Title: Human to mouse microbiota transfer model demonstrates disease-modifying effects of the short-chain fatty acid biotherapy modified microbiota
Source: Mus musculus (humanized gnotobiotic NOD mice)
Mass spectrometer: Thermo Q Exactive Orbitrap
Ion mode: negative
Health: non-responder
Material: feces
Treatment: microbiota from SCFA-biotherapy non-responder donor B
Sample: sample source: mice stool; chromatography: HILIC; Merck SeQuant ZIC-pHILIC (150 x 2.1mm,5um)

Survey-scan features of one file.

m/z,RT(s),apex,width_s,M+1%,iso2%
381.1082,1152,5.0e5,18,16,-
210.9917,1156,9.1e5,14,6,-
254.9815,1159,2.6e5,16,-,-
295.0491,1161,3.5e5,16,17,-
261.0073,1162,5.5e5,22,11,5
254.0127,1166,9.3e5,19,13,-
197.0090,1176,2.9e5,18,-,-
168.9811,1177,1.1e6,12,4,5
302.0516,1181,9.1e5,12,14,-
96.9600,1182,1.6e6,5,-,-
353.2191,1182,2.8e5,27,-,-
298.0237,1189,3.9e5,11,13,-
237.0073,1189,2.5e5,11,-,-
96.9696,1191,6.4e5,71,-,-
173.0089,1191,2.7e5,10,-,-
313.1556,1198,3.0e5,29,-,-
514.3242,1202,1.5e6,143,30,6
487.3052,1202,1.2e6,140,26,-
740.4933,1202,4.9e5,101,43,12
713.4732,1202,3.8e5,115,-,-
96.9599,1205,1.4e6,11,-,-
288.0360,1206,2.9e5,10,13,-
315.0873,1212,2.9e5,38,14,-
96.9599,1214,1.4e6,5,-,-
96.9696,1215,6.3e5,11,-,-
329.1348,1215,2.9e5,41,-,-
489.3026,1216,4.0e5,147,-,-
96.9599,1217,1.4e6,9,-,-
239.1013,1217,5.0e5,41,-,-
217.1191,1217,2.9e5,36,-,-
307.1370,1217,2.6e5,38,-,-
261.0072,1218,1.9e6,16,11,4
145.0977,1219,6.8e5,41,-,-
96.9696,1221,5.8e5,22,-,-
338.1719,1221,2.6e5,29,-,-
334.0350,1228,2.8e5,9,13,-
197.0090,1244,1.7e6,12,9,1
96.9696,1244,5.7e5,12,-,-
399.2360,1246,8.8e5,12,18,3
245.0124,1249,9.4e5,11,11,5
355.2096,1250,9.5e5,12,18,3
201.1356,1250,3.3e5,16,10,-
344.1823,1252,2.9e5,13,16,-
429.2468,1256,3.9e5,16,20,-
351.2035,1258,5.7e5,13,20,-
381.2131,1258,4.2e5,13,21,-
96.9696,1261,5.5e5,23,-,-
326.1719,1262,4.6e5,19,15,-
398.1928,1263,4.6e5,14,-,-
467.2237,1263,2.7e5,14,23,-
427.2306,1264,4.1e5,22,23,-
247.1298,1268,2.6e5,18,-,-
229.1191,1268,2.5e5,19,-,-
451.0217,1269,2.6e5,12,16,13
251.1012,1270,3.0e5,18,-,-
161.0930,1278,7.8e5,14,-,-
330.1669,1278,3.4e5,12,14,-
432.1981,1280,1.6e6,12,22,5
342.1666,1281,9.9e5,12,17,-
237.1243,1282,3.4e5,18,-,-
96.9600,1285,9.2e5,124,-,-
131.0825,1287,1.1e6,13,5,-
227.1148,1290,4.0e5,18,9,-
287.1360,1290,3.6e5,17,14,-
339.1300,1293,3.1e5,16,15,-
116.9285,1302,1.2e6,42,-,-
134.8946,1302,2.8e5,50,-,-
194.9057,1311,4.0e5,41,-,-
514.3242,1329,6.7e5,23,-,-
183.1249,1330,3.0e5,22,9,-
96.9696,1332,6.8e5,215,-,-
203.0886,1332,5.8e5,16,17,17
451.3284,1332,4.8e5,18,31,-
185.0905,1332,4.0e5,14,7,-
219.0661,1333,7.8e5,15,7,-
487.3052,1334,7.1e5,21,28,38
172.9578,1338,5.1e5,226,-,-
330.9798,1361,4.8e5,12,9,9
164.9863,1361,3.0e5,12,13,-
270.9588,1364,3.0e5,13,9,10
229.0617,1409,3.2e5,22,-,-
131.0825,1410,7.7e5,20,5,-
183.1125,1410,4.5e5,21,-,-
195.0861,1410,4.2e5,20,-,-
96.9600,1419,6.0e5,188,-,-
148.9618,1556,6.4e5,368,-,-
134.9611,1565,5.3e5,430,-,-
164.9393,1569,3.7e5,280,-,-
188.9542,1574,2.5e5,284,17,-
190.9186,1592,3.6e5,288,-,-
156.9430,1602,1.5e6,484,-,-
140.9655,1606,4.5e5,495,-,-
256.8903,1609,3.4e5,283,-,-
222.9148,1620,5.0e5,288,-,-
146.9658,1625,1.1e6,8,-,-
167.9315,1625,5.8e5,8,-,-
293.1756,1626,2.6e6,11,22,3
100.0039,1626,2.5e5,32,-,-
96.9696,1627,2.0e6,10,-,-
236.1052,1627,6.9e5,10,15,-
